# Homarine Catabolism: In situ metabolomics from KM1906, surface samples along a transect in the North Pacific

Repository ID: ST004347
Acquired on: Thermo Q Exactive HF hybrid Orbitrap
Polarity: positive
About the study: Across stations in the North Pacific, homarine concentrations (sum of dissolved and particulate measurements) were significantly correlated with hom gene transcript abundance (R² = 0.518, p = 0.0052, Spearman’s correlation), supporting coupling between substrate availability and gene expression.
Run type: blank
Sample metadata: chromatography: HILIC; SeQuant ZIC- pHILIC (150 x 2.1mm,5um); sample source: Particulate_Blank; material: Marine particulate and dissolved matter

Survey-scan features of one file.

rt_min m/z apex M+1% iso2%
7.45 95.025 1.5e5 - -
7.45 95.050 6.5e4 - -
7.45 125.107 6.2e4 - -
7.45 100.937 5.3e4 - -
7.45 98.985 4.7e4 - -
7.45 164.136 4.1e4 - -
7.45 140.126 3.3e4 - -
7.45 91.051 2.8e4 - -
7.47 265.136 7.3e4 - -
7.47 124.038 3.7e4 - -
7.47 104.037 3.2e4 - -
7.47 178.123 2.9e4 - -
7.48 227.281 4.3e4 - -
7.48 100.040 3.9e4 - -
7.48 124.026 3.6e4 - -
7.48 245.194 3.3e4 - -
7.50 182.153 1.2e5 - -
7.50 143.049 1.1e5 - -
7.50 130.087 1.0e5 - -
7.50 119.084 8.9e4 - -
7.50 159.031 4.5e4 - -
7.50 110.072 4.3e4 - -
7.50 332.186 3.3e4 - -
7.50 536.166 3.3e4 - -
7.51 126.105 1.7e5 - -
7.51 94.546 1.6e5 - -
7.51 176.139 6.4e4 - -
7.51 103.087 5.1e4 - -
7.51 294.206 5.1e4 - -
7.51 368.098 4.4e4 - -
7.51 419.316 4.3e4 - -
7.51 123.742 4.3e4 - -
7.51 124.460 3.5e4 - -
7.51 205.086 3.5e4 - -
7.51 189.087 3.5e4 - -
7.51 89.060 3.3e4 - -
7.51 209.154 3.2e4 - -
7.51 169.122 2.9e4 - -
7.53 62.073 8.4e4 - -
7.53 125.107 7.6e4 - -
7.53 124.898 5.3e4 - -
7.53 105.045 5.2e4 - -
7.53 234.186 4.2e4 - -
7.53 258.206 4.2e4 - -
7.53 125.110 3.7e4 - -
7.53 262.144 3.3e4 - -
7.53 162.076 3.0e4 - -
7.54 155.054 9.2e4 - -
7.54 124.173 4.7e4 - -
7.54 680.481 4.1e4 - -
7.54 198.149 3.2e4 - -
7.54 244.263 3.0e4 - -
7.54 420.333 2.9e4 - -
7.56 141.066 1.1e5 - -
7.56 343.154 5.9e4 - -
7.56 208.225 4.2e4 - -
7.56 156.991 4.0e4 - -
7.56 105.034 3.9e4 - -
7.56 288.862 3.9e4 - -
7.56 188.128 3.2e4 - -
7.57 150.027 6.4e4 - -
7.57 126.896 6.4e4 - -
7.57 64.017 4.5e4 - -
7.57 256.166 3.8e4 - -
7.57 366.373 3.8e4 - -
7.57 110.060 3.3e4 - -
7.57 227.176 3.2e4 - -
7.57 162.985 3.0e4 - -
7.57 212.212 2.9e4 - -
7.57 172.153 2.8e4 - -
7.59 208.116 8.1e4 - -
7.59 98.091 7.2e4 - -
7.59 90.067 5.9e4 - -
7.59 230.175 3.9e4 - -
7.61 279.159 7.7e4 - -
7.61 198.128 3.1e4 - -
7.62 139.050 7.9e4 - -
7.62 216.095 4.3e4 - -
7.62 157.097 4.1e4 - -
7.62 159.157 3.1e4 - -
7.64 141.114 1.5e5 - -
7.64 60.058 6.1e4 - -
7.65 87.092 1.8e5 - -
7.65 160.108 4.9e4 - -
7.65 116.127 3.2e4 - -
7.68 188.071 3.0e4 - -
7.70 167.107 3.1e4 - -
7.71 166.108 1.9e5 - -
7.71 191.090 7.9e4 - -
7.71 105.045 4.0e4 - -
7.71 152.057 3.7e4 - -
7.71 343.829 2.9e4 - -
7.73 264.160 3.1e4 - -
7.74 169.127 4.8e4 - -
7.74 138.088 4.1e4 - -
7.76 95.050 5.7e4 - -
7.77 137.046 5.3e4 - -
7.77 141.034 3.1e4 - -
7.77 334.223 2.8e4 - -
7.79 114.055 7.4e4 - -
7.79 409.841 3.8e4 - -
7.80 372.187 1.2e5 20 -
7.80 248.991 3.9e4 - -
7.80 123.056 3.2e4 - -
7.80 140.146 3.0e4 - -
7.82 142.080 1.7e5 - -
7.82 112.087 4.0e4 - -
7.82 301.882 3.9e4 - -
7.82 132.066 3.0e4 - -
7.82 175.108 3.0e4 - -
7.83 121.040 5.7e4 - -
7.83 137.130 3.1e4 - -
7.83 92.132 2.8e4 - -
7.85 140.054 7.6e4 - -
7.85 95.050 5.6e4 - -
7.86 202.932 8.9e4 - -
7.88 138.137 9.3e4 - -
7.88 339.833 5.6e4 - -
7.88 258.858 4.3e4 - -
7.90 397.757 1.2e5 - -
7.91 93.138 9.6e4 - -
7.91 160.097 6.6e4 - -
7.91 300.804 5.3e4 - -
7.91 308.892 5.1e4 - -
7.91 513.747 3.1e4 - -
7.93 506.794 1.4e5 - -
7.93 312.888 1.3e5 - -
7.93 605.745 1.1e5 - -
7.93 603.747 9.1e4 - -
7.93 158.081 3.7e4 - -
7.93 401.753 3.3e4 - -
7.93 610.700 2.9e4 - -
7.94 310.890 1.2e5 - -
7.94 317.831 5.5e4 - -
7.94 314.886 4.4e4 - -
7.96 285.905 1.5e5 - -
7.96 607.742 8.7e4 - -
7.96 510.790 6.3e4 - -
7.96 66.035 3.6e4 - -
7.96 411.839 2.9e4 - -
7.97 508.792 1.3e5 - -
7.97 504.796 6.7e4 - -
7.97 298.806 6.5e4 - -
7.97 240.882 4.9e4 - -
7.97 511.749 3.0e4 - -
7.99 299.884 6.9e4 - -
7.99 101.071 4.4e4 - -
7.99 297.886 3.7e4 - -
7.99 188.128 3.2e4 - -
7.99 407.843 2.8e4 - -
8.00 139.143 1.4e5 - -
8.00 341.831 6.8e4 - -
8.00 187.955 3.8e4 - -
8.02 399.755 1.0e5 - -
8.02 228.982 9.5e4 - -
8.02 395.759 9.4e4 - -
8.02 98.091 5.8e4 - -
8.02 199.038 5.3e4 - -
8.02 105.045 4.6e4 - -
8.02 262.889 3.7e4 - -
8.03 199.064 1.7e5 - -
8.03 281.909 1.1e5 - -
8.03 95.050 7.1e4 - -
8.03 609.740 5.0e4 - -
8.03 315.833 4.7e4 - -
8.03 174.124 4.7e4 - -
8.03 601.749 4.2e4 - -
8.03 227.212 3.5e4 - -
8.03 126.066 3.1e4 - -
8.03 208.170 3.0e4 - -
8.03 127.087 2.8e4 - -
8.05 244.878 5.6e4 - -
8.08 260.891 5.2e4 - -
8.09 243.958 1.2e5 - -
8.09 111.040 1.2e5 - -
8.09 199.105 8.1e4 - -
8.11 226.108 3.0e4 - -
8.12 64.017 5.3e4 - -
8.12 139.073 5.2e4 - -
8.14 204.965 1.4e5 - -
8.14 241.960 1.3e5 - -
8.14 202.967 1.2e5 - -
8.14 226.983 8.9e4 - -
8.14 99.532 3.0e4 - -
8.15 242.880 1.0e5 - -
8.15 200.934 9.7e4 - -
8.17 229.978 1.2e5 - -
8.17 84.012 6.8e4 - -
8.17 284.908 4.5e4 - -
8.17 246.993 4.0e4 - -
8.17 90.526 3.6e4 - -
8.17 159.907 3.1e4 - -
8.19 332.186 3.1e4 - -
8.20 108.081 3.0e4 - -
8.23 91.042 3.6e4 - -
8.23 161.905 3.1e4 - -
8.26 143.049 1.5e5 - -
8.26 112.051 6.9e4 - -
8.26 95.050 6.6e4 - -
8.26 197.040 5.9e4 - -
